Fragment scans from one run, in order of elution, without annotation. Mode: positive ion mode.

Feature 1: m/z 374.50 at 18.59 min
163.075 999
85.029 362
341.268 268
149.023 262
365.136 223
164.079 130
105.034 128
147.077 111
355.071 96
335.284 76
351.196 70
372.334 65
354.336 65
366.142 60
341.097 59
317.249 59
129.059 57
371.121 57
266.996 56
336.278 52
363.242 52
167.033 52
307.258 50
335.242 50
353.259 48
356.076 46
112.896 46
130.051 44

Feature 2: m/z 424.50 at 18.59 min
400.342 999
401.346 523
85.030 192
402.349 117
410.300 117
279.232 93
407.288 85
341.271 77
413.256 68
408.284 57
411.312 57
417.267 47
409.285 41
412.307 36
415.315 34
409.212 33
403.352 32

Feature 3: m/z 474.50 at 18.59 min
341.018 999
445.120 958
464.311 921
450.352 912
429.090 649
471.336 595
461.308 548
184.073 544
147.066 460
459.278 404
467.278 386
447.120 380
451.352 376
279.230 364
431.349 358
417.302 339
457.292 325
430.091 319
446.119 317
342.020 316
463.346 293
221.085 277
445.331 277
451.308 271
443.319 259
447.332 259
401.317 250
419.317 247

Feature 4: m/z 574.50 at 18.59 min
553.316 999
559.379 610
554.321 342
555.324 341
571.349 331
561.317 331
560.308 250
556.428 219
572.380 216
563.332 215
550.363 177
341.307 170
512.418 169
561.494 166
557.432 165
564.448 163
562.328 162
560.383 156
559.474 152
550.626 151
569.307 150
565.352 147
277.215 146
133.086 144
565.305 140
570.354 138
517.382 133
515.375 124

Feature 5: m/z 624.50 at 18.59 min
620.440 999
610.186 633
621.440 527
611.192 442
616.177 435
612.180 340
355.074 329
622.444 177
603.415 175
356.072 158
341.308 140
613.186 136
605.414 121
546.339 121
617.179 116
604.402 108
556.446 96
221.087 93
600.447 88
615.433 84
281.051 81
621.372 77
583.333 75
600.341 74
610.523 72
607.386 68
607.243 68
608.407 67

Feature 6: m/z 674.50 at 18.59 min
664.464 999
665.459 472
616.178 258
655.310 252
429.090 209
666.447 199
656.328 198
665.397 177
650.398 142
657.317 136
600.460 136
647.443 133
663.358 126
667.395 121
658.386 117
430.091 115
663.429 100
617.188 100
133.085 93
671.473 90
355.077 82
546.330 81
341.020 78
654.440 77
577.368 75
659.482 72
599.272 72
659.380 70

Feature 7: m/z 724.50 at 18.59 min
708.489 999
709.497 653
710.435 244
705.395 232
644.497 194
645.500 189
184.075 187
717.532 183
712.439 181
701.383 168
709.405 147
703.395 146
701.485 145
133.084 135
703.319 135
546.322 134
711.397 130
706.430 129
700.461 123
691.460 123
702.509 118
717.346 113
711.298 108
621.404 105
721.372 103
707.383 102
619.378 95
722.358 91

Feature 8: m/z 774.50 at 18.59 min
752.521 999
758.213 633
688.515 405
760.230 399
765.457 373
753.522 355
751.611 283
754.426 267
753.449 267
767.549 260
546.326 250
759.204 233
755.402 224
756.493 199
766.539 190
756.446 189
689.507 181
281.049 179
762.222 173
184.074 167
769.339 157
757.370 155
758.309 155
758.571 155
769.484 147
772.614 140

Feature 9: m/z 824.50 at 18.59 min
812.529 999
817.468 945
732.556 838
811.508 743
808.483 582
546.335 579
548.313 548
811.341 546
805.492 542
822.514 532
753.482 452
816.586 431
809.466 427
804.510 409
805.278 387
822.433 355
818.451 353
777.474 342
819.476 314
824.501 314
817.685 312
800.543 311
809.362 310
808.190 310
803.392 310
802.585 309
796.519 308
820.987 296

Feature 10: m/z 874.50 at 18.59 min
862.600 999
862.489 898
861.476 845
866.524 769
863.589 717
546.329 676
871.475 615
548.322 615
854.553 610
869.482 591
855.559 586
864.604 565
857.530 564
857.421 509
865.467 462
776.561 461
855.418 461
671.438 429
867.490 409
827.403 400
870.071 359
861.581 357
850.949 355
680.400 344
622.435 328
710.474 324
602.463 320
678.401 319

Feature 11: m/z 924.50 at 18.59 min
907.528 999
548.314 762
909.499 704
921.490 703
905.525 652
906.278 649
915.590 629
920.490 552
546.318 545
922.925 532
750.342 525
904.420 498
808.286 450
910.451 449
886.210 443
738.339 405
902.599 399
907.580 399
908.247 399
908.492 399
903.601 398
913.446 378
904.582 376
798.296 374
922.030 354
917.429 351
911.527 350
906.499 349

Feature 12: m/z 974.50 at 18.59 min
955.464 999
546.327 907
962.210 689
962.680 569
968.644 566
969.389 566
950.610 565
963.269 564
964.571 564
882.219 540
951.509 535
963.609 535
971.564 504
548.310 502
958.135 500
967.605 475
960.431 473
852.222 472
965.291 444
953.586 440
964.111 439
880.257 420
962.619 410
966.559 380
972.595 378
953.497 377
958.204 375
548.517 358

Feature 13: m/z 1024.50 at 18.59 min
1011.599 999
1016.482 825
1008.057 823
544.308 801
1018.504 765
1003.110 617
1021.498 529
1017.744 528
1005.717 525
1002.966 524
546.334 499
1022.511 471
1012.936 469
1020.550 444
995.585 439
1006.680 411
1021.381 411
1008.486 409
1003.980 408
924.243 391
548.335 368
1021.023 356
1009.567 354
1020.636 353
1004.950 352
1007.677 352
1015.526 352
1007.537 350

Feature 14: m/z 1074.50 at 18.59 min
546.340 999
548.305 929
1055.374 917
1062.586 858
1071.614 797
1061.955 696
1050.683 692
1054.594 659
1055.594 590
547.342 545
1058.721 525
1052.655 523
978.128 504
1068.594 498
549.306 474
1051.658 458
1072.597 432
1068.664 429
1057.728 429
545.318 424
544.344 423
1067.563 395
1063.588 395
586.308 391
1071.723 330
1056.530 328
1057.292 328
1054.530 327

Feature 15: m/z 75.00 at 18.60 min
59.050 999
53.002 191
69.044 169
60.047 83
53.039 82
61.028 73
55.055 57
60.082 53
73.067 43
70.066 39
51.022 37
61.040 37
72.045 36
58.029 32

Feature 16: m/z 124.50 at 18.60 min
118.086 999
58.064 562
59.048 359
73.065 268
122.094 233
65.037 207
59.072 203
72.079 158
121.029 158
91.054 136
77.037 133
114.091 129
115.065 117
119.083 96
55.053 94
106.063 92
108.077 85
113.093 84
67.053 74
93.033 68
120.077 68
109.090 64
107.073 61
103.054 57
60.044 55
69.070 54
81.068 53
79.054 52

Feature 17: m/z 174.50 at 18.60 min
158.152 999
149.022 638
163.036 315
73.063 314
135.043 306
135.104 295
105.035 224
141.068 213
162.112 194
107.047 185
102.091 177
59.048 171
57.069 161
170.096 158
158.094 154
105.067 146
93.064 140
163.069 134
77.038 133
151.108 133
65.037 128
157.090 127
163.129 125
133.068 124
159.084 117
79.053 114
107.072 112
169.124 109

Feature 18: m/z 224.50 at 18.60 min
205.156 999
149.023 876
220.182 405
217.111 250
159.064 245
219.175 233
177.124 201
129.067 199
209.151 198
177.055 182
206.167 168
189.129 156
69.068 152
91.054 150
121.029 144
165.055 135
207.166 134
93.067 124
77.037 121
175.144 120
121.065 119
145.097 116
121.102 116
155.072 113
222.112 113
73.063 112
111.114 111
123.119 110

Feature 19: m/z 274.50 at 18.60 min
149.025 999
150.028 135
256.301 80
205.087 67
270.319 49
57.070 34

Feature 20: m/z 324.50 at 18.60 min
163.077 999
304.301 448
147.081 339
317.213 321
105.034 228
307.251 165
309.239 152
295.228 151
112.896 144
313.244 142
279.237 139
301.144 139
317.121 138
321.241 125
129.081 124
212.239 122
303.230 121
91.054 111
318.216 110
297.244 109
314.339 103
311.259 95
131.086 94
277.219 92
164.081 92
305.307 92
119.087 84
98.985 83

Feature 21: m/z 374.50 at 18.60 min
163.076 999
85.029 297
365.137 295
149.024 233
341.268 181
105.035 169
164.079 120
355.070 105
343.155 87
366.143 65
239.239 65
367.227 64
147.080 63
351.202 63
354.341 62
353.187 59
267.005 58
351.252 53
363.252 53
129.057 52
335.284 52
130.052 45
359.202 45
144.103 43
167.033 41
133.095 40
341.098 40
112.896 40

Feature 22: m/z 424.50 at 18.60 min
400.342 999
401.346 503
85.030 182
410.300 140
402.345 134
279.233 84
341.268 77
407.277 64
408.285 58
413.268 55
411.299 50
403.354 42
409.300 41
271.151 41
349.239 39
315.181 39
185.118 37
333.170 36
391.286 35
421.236 35
413.337 32
417.269 30

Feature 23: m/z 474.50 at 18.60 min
341.018 999
445.121 847
429.092 582
464.320 533
467.266 500
279.232 490
450.361 470
184.075 463
471.337 446
147.066 410
221.086 408
447.118 402
446.126 364
461.329 352
463.342 336
465.262 332
451.367 328
417.300 320
472.340 296
457.293 282
466.270 260
447.342 245
463.263 245
449.337 241
277.218 234
342.017 232
430.093 232
443.310 226

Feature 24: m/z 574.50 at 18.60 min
553.312 999
559.382 525
554.314 442
561.311 389
571.339 336
563.330 329
565.333 289
555.328 274
560.304 216
559.470 211
550.626 190
341.305 180
570.352 177
572.345 177
564.435 173
562.327 167
569.424 143
517.385 126
560.398 126
512.411 125
550.365 122
177.113 121
279.229 116
277.216 114
551.309 114
558.279 110
567.148 108
564.344 102

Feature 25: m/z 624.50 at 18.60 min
620.437 999
610.186 627
616.174 532
611.183 428
355.070 380
612.179 367
621.439 270
357.068 163
617.184 163
603.414 156
221.084 145
341.307 138
546.334 133
622.440 131
613.188 125
356.075 118
615.436 113
583.334 108
601.359 95
605.414 88
614.184 83
622.379 80
556.455 79
611.324 76
609.324 76
548.320 75
604.423 74
281.054 73

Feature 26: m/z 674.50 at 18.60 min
664.464 999
665.464 500
655.321 272
663.438 268
616.168 234
429.086 224
665.392 165
600.457 160
661.407 158
656.312 141
653.421 135
658.451 132
546.320 129
659.380 125
660.403 119
658.384 116
341.018 111
133.083 104
601.474 104
599.243 104
657.410 103
666.452 100
548.321 100
617.184 100
430.084 99
655.402 97
643.380 95
662.436 91

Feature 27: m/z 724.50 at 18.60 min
708.494 999
709.497 322
691.456 229
711.385 200
644.494 160
709.427 150
712.384 144
713.429 140
381.110 140
717.384 136
719.414 127
621.400 127
716.497 123
710.484 123
618.454 119
645.509 112
184.074 111
721.474 110
707.417 100
702.308 99
703.291 99
722.444 92
711.491 91
720.587 91
716.352 87
262.755 83
714.354 82
719.453 82

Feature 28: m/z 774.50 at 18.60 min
752.534 999
758.231 768
760.221 742
753.517 610
759.224 545
688.520 496
756.514 454
754.476 402
765.492 376
755.497 363
751.610 350
184.072 327
753.433 324
767.473 286
616.171 281
764.517 274
765.570 261
771.503 261
751.442 258
752.259 257
763.447 247
758.588 246
771.333 234
757.414 234
765.388 234
762.535 233
772.453 223
761.570 222

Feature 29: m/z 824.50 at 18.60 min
824.492 999
817.451 799
546.338 704
811.505 610
818.478 597
732.539 539
808.494 504
821.483 431
818.052 427
801.580 426
547.332 401
814.602 395
800.590 393
804.901 393
753.464 382
810.565 381
804.574 380
804.523 365
548.304 364
787.476 362
813.333 353
818.583 353
803.349 350
820.586 339
816.756 336
815.453 335
802.620 333
822.364 307

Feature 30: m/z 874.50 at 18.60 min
546.328 999
867.554 612
866.530 577
858.514 577
860.599 504
857.555 469
862.610 459
865.522 424
851.509 421
872.556 406
863.548 389
676.393 375
871.532 374
866.363 356
855.495 335
861.509 322
600.474 310
602.465 310
862.485 305
860.218 302
859.376 302
852.439 285
604.454 283
530.348 266
869.571 255
862.566 254
864.596 254
853.511 252

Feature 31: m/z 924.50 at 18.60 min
906.268 999
546.331 979
909.557 962
920.592 908
748.345 872
680.410 868
812.277 856
752.340 819
548.313 777
913.071 777
905.534 771
470.570 766
908.248 611
912.544 611
910.227 582
910.555 578
901.549 575
901.780 575
800.376 541
890.276 507
692.372 506
916.413 488
907.515 484
848.273 468
832.324 464
708.401 453
918.593 453
921.979 452

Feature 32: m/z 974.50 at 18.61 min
963.626 999
546.338 707
952.441 644
951.514 585
962.633 529
954.901 488
958.123 487
616.167 457
955.549 448
952.618 426
548.314 415
954.582 406
967.490 406
972.679 366
966.313 365
950.524 362
768.255 361
678.390 360
960.163 325
962.142 324
953.260 322
894.256 312
692.382 295
961.041 285
961.667 283
953.529 282
934.135 279
560.301 278

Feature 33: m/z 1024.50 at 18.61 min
548.311 999
546.326 952
1013.457 837
1020.595 646
944.245 621
1018.081 584
1021.742 582
1006.667 581
1017.314 580
1006.212 578
544.310 545
1008.631 516
1002.593 516
1004.107 516
1003.877 513
1019.542 488
1011.448 486
912.260 462
1022.464 453
962.165 439
1022.089 388
1008.038 385
1003.653 384
549.331 380
976.115 379
546.574 358
1006.615 355
1005.052 355

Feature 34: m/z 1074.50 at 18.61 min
546.336 999
1068.667 745
548.321 650
1051.682 611
1052.611 512
1066.908 487
1072.609 455
1066.385 450
1056.684 449
1055.603 448
960.151 428
547.331 395
1068.411 390
1069.592 389
1067.599 355
1050.602 354
1071.579 324
1072.269 323
1068.554 322
1066.542 322
1062.478 321
1052.687 320
586.311 311
1054.592 290
1053.744 290
1072.001 258
1069.210 258
1064.016 257

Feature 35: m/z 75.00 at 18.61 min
59.049 999
69.043 235
53.002 154
60.080 136
61.029 133
65.035 102
70.067 89
58.065 88
60.041 75
51.022 68
53.037 66
63.998 60
72.079 54
55.054 43
72.041 36

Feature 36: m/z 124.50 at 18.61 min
118.086 999
58.064 601
59.048 451
73.064 291
65.037 251
91.054 246
122.094 155
119.084 151
121.030 147
107.069 133
59.073 128
108.080 121
72.079 112
80.048 101
77.038 98
106.066 98
93.059 92
61.030 86
114.091 83
55.054 75
69.070 69
79.054 69
94.056 67
67.050 61
109.071 59
66.043 58
78.033 53
70.063 52

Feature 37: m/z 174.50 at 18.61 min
158.156 999
149.024 592
135.045 420
77.039 232
135.106 218
105.034 211
163.043 205
158.101 191
73.066 181
117.067 166
107.050 162
107.083 162
159.158 152
162.111 149
157.091 147
130.069 145
89.059 132
93.070 132
81.071 126
163.121 124
149.115 122
171.151 122
120.084 117
105.069 117
121.032 114
133.102 112
125.102 108
143.083 108

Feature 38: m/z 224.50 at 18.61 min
149.025 999
205.158 870
220.183 347
217.107 345
93.070 325
165.058 322
177.053 289
159.066 270
214.091 259
219.174 257
119.085 211
221.179 208
145.103 194
204.092 187
185.128 185
133.104 185
121.102 184
91.055 179
206.164 178
203.143 176
207.154 173
161.096 165
73.065 159
117.070 155
203.064 148
218.206 147
155.074 145
81.069 139

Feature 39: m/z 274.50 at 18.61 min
149.023 999
150.026 119
256.298 110
205.087 85
270.315 61
135.118 38
57.070 37
121.028 35
253.214 34
270.282 33

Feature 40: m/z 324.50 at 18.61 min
163.074 999
304.298 461
147.081 395
317.206 302
295.224 217
279.234 200
105.033 171
313.242 167
164.078 160
309.237 147
317.117 140
303.227 123
309.181 119
305.306 118
301.135 117
321.242 115
112.894 110
91.053 107
98.981 105
133.092 96
277.214 92
95.083 91
306.233 91
297.150 86
311.239 86
233.219 84
297.241 84
318.206 84

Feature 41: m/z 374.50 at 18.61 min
163.075 999
365.135 357
341.263 224
149.022 218
85.028 206
164.077 168
355.071 102
351.197 101
105.035 92
354.330 87
343.155 84
366.136 83
367.226 71
147.077 65
337.311 65
129.057 63
339.260 62
271.151 62
363.258 61
133.086 61
372.338 54
371.105 52
257.077 51
353.127 50
227.128 47
359.192 46
327.243 45
365.285 45

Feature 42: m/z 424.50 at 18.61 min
400.344 999
401.349 493
85.029 223
410.304 110
402.351 90
341.274 69
185.121 61
315.176 44
112.896 41
406.266 40
279.233 40
409.197 35
375.274 35
413.258 34
149.023 34
342.278 34
404.325 33
421.237 33
369.282 32
412.304 32
417.309 31
171.137 31

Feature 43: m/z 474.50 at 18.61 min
465.263 999
445.122 985
471.338 870
341.016 795
464.316 736
429.090 609
450.360 608
451.361 598
184.073 588
463.339 479
147.069 434
467.277 423
461.303 420
469.224 414
446.121 408
457.284 371
472.343 362
221.085 341
466.270 311
359.206 307
445.333 304
342.019 300
461.180 300
455.223 292
455.327 288
449.356 286
279.233 286
439.325 268

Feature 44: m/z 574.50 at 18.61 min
553.312 999
561.311 435
571.336 434
554.315 432
559.383 412
560.314 360
565.329 318
572.344 255
563.324 253
562.322 239
341.303 237
559.467 201
550.631 197
551.360 172
557.432 167
555.378 164
566.438 152
556.428 151
564.428 149
560.391 146
277.214 146
570.355 141
527.257 139
279.230 136
551.628 133
569.318 132
133.088 128
561.479 126

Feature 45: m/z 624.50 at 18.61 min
620.435 999
610.183 613
621.426 576
616.170 523
355.068 386
611.182 384
612.183 263
615.448 240
617.181 214
356.069 185
341.304 179
603.412 160
622.436 156
613.178 154
546.336 138
619.480 124
221.082 120
605.349 117
357.067 95
614.187 92
604.418 88
610.348 83
133.084 82
266.998 78
583.314 77
281.051 75
615.201 73
601.342 72

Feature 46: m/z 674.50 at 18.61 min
664.462 999
665.468 358
655.315 334
616.180 274
663.412 259
666.447 235
429.088 234
600.471 153
546.333 153
617.185 148
341.018 146
647.440 145
669.407 137
355.073 133
651.382 128
659.407 122
654.448 121
667.331 119
658.354 115
657.379 112
653.334 111
656.326 104
662.435 101
661.425 101
667.525 97
133.086 94
430.086 90
599.229 89

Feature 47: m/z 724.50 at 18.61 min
708.475 999
709.483 416
709.407 322
644.487 248
701.377 247
710.491 244
704.355 177
703.385 177
381.107 170
722.137 166
708.323 161
707.419 159
646.506 158
184.071 158
710.343 154
719.378 143
711.469 142
716.373 131
705.360 129
722.508 126
721.418 126
645.508 125
711.258 125
718.516 114
365.135 110
720.409 107
717.568 107
702.496 105

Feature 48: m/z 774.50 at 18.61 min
752.518 999
759.231 872
758.226 799
753.526 520
688.508 496
767.468 463
761.408 434
756.388 419
546.333 406
753.130 373
761.235 348
758.470 331
753.424 273
184.071 265
760.417 261
762.209 261
616.189 247
760.205 231
774.492 220
756.468 218
752.579 217
281.052 212
763.466 204
757.379 201
743.469 200
519.317 191
760.258 188
503.112 177

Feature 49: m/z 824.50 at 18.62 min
800.554 999
817.471 960
806.447 827
824.509 814
811.517 701
583.559 678
821.415 634
809.543 628
813.290 628
546.341 619
803.550 600
355.073 583
814.573 582
814.367 550
813.519 529
822.499 480
810.494 451
807.488 451
804.566 449
801.447 447
677.254 413
816.551 401
817.396 401
813.435 378
812.523 378
112.894 367
715.247 354
549.312 350

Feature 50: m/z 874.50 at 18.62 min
861.491 999
862.614 862
859.524 604
853.545 503
794.318 485
863.616 450
732.366 433
546.333 420
867.520 392
864.438 391
854.471 388
851.547 388
704.396 351
860.474 350
602.466 345
586.370 321
678.420 313
547.346 312
353.206 301
868.550 295
860.388 294
862.497 293
720.371 284
674.403 277
662.415 273
851.450 272
736.363 272
857.506 271

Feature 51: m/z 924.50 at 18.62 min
918.596 999
905.506 918
909.559 863
910.490 598
919.388 586
921.486 509
906.262 506
908.257 504
690.388 456
676.402 436
924.497 435
907.253 433
920.459 394
910.128 373
902.559 372
706.355 362
544.305 347
910.255 337
908.543 335
888.218 331
662.435 318
902.451 317
794.343 314
922.036 301
912.248 300
922.174 300
902.993 297
696.357 293

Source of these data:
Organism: Homo sapiens
Instrument: TripleTOF 5600+
Study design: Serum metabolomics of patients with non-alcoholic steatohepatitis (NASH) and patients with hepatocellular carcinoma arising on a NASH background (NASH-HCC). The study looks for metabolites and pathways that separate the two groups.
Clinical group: NASH with hepatocellular carcinoma
Method: SWATH positive mode
Material: serum
Dataset: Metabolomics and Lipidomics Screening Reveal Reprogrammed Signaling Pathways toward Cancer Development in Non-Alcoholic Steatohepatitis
